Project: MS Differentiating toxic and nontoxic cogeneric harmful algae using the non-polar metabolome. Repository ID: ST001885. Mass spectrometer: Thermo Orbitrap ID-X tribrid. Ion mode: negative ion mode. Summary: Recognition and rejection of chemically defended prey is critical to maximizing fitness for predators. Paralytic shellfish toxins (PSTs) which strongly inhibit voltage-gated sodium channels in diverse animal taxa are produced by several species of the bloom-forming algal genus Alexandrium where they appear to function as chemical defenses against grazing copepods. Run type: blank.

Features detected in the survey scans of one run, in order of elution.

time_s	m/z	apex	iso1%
263	194.989	8.6e4	-
263	312.992	4.2e4	-
264	401.005	4.8e4	-
264	553.495	9.5e4	-
264	621.482	4.4e4	-
265	336.992	4.5e4	-
265	296.997	4.0e4	-
266	356.998	5.3e4	-
266	351.008	4.6e4	-
266	645.018	4.3e4	-
267	634.505	6.4e4	-
268	218.989	7.3e4	-
268	294.951	4.5e4	-
268	308.003	4.1e4	-
269	773.534	8.0e4	33
270	747.605	5.8e4	71
272	722.323	1.0e5	32
272	339.008	6.8e4	-
272	226.979	4.5e4	-
272	182.988	4.1e4	-
272	295.001	4.3e4	-
272	383.014	4.1e4	-
273	351.008	5.1e4	-
273	165.041	9.5e4	-
273	313.079	8.4e4	-
273	1211.268	7.5e4	86
273	223.029	7.4e4	-
273	1116.263	6.7e4	107
273	1182.195	5.9e4	95
274	1125.270	9.6e4	104
274	319.002	4.9e4	-
274	368.999	6.0e4	-
274	421.011	4.7e4	-
274	1188.162	4.6e4	102
274	1181.130	4.5e4	-
274	399.026	4.4e4	-
274	661.067	4.1e4	-
276	408.991	6.5e4	-
276	173.435	6.0e4	-
276	331.002	4.7e4	-
276	825.037	4.6e4	-
276	697.011	4.1e4	-
276	561.016	4.3e4	-
277	1366.980	4.3e4	-
278	298.996	4.2e4	-
278	170.833	4.2e4	-
278	351.008	4.3e4	-
278	336.992	4.3e4	-
279	629.340	8.9e4	31
279	599.013	5.3e4	-
279	797.042	4.1e4	-
280	707.357	8.7e4	38
280	368.999	5.8e4	-
281	705.359	6.3e4	-
281	627.343	5.6e4	-
281	656.359	4.1e4	-
281	640.625	4.5e4	-
282	182.988	5.1e4	-
282	648.521	5.4e4	-
283	356.997	4.6e4	-
283	306.919	4.1e4	-
283	775.040	4.1e4	-
283	212.996	4.0e4	-
284	778.560	5.6e4	-
284	479.034	4.4e4	-
284	466.998	4.0e4	-
284	383.014	7.6e4	-
284	173.435	6.6e4	-
284	281.006	4.7e4	-
284	367.002	4.6e4	-
284	479.014	4.1e4	-
285	218.989	8.1e4	-
285	451.039	7.7e4	-
285	351.008	6.8e4	-
285	336.993	6.3e4	-
285	401.005	5.8e4	-
285	453.018	4.4e4	-
285	663.026	4.2e4	-
285	395.015	4.1e4	-
286	226.995	1.2e5	-
286	204.989	1.0e5	-
286	241.011	9.8e4	-
286	368.999	7.8e4	-
286	533.043	7.5e4	-
286	176.998	6.2e4	-
286	563.032	5.6e4	-
286	681.017	4.9e4	-
286	333.017	4.8e4	-
286	595.021	4.4e4	-
286	513.036	4.1e4	-
286	194.989	1.0e5	-
286	419.032	8.0e4	-
286	273.017	7.9e4	-
286	415.021	5.7e4	-
286	159.979	5.1e4	-
286	356.998	5.0e4	-
286	581.022	5.0e4	-
286	319.038	4.9e4	-
286	265.011	4.7e4	-
286	673.030	4.3e4	-
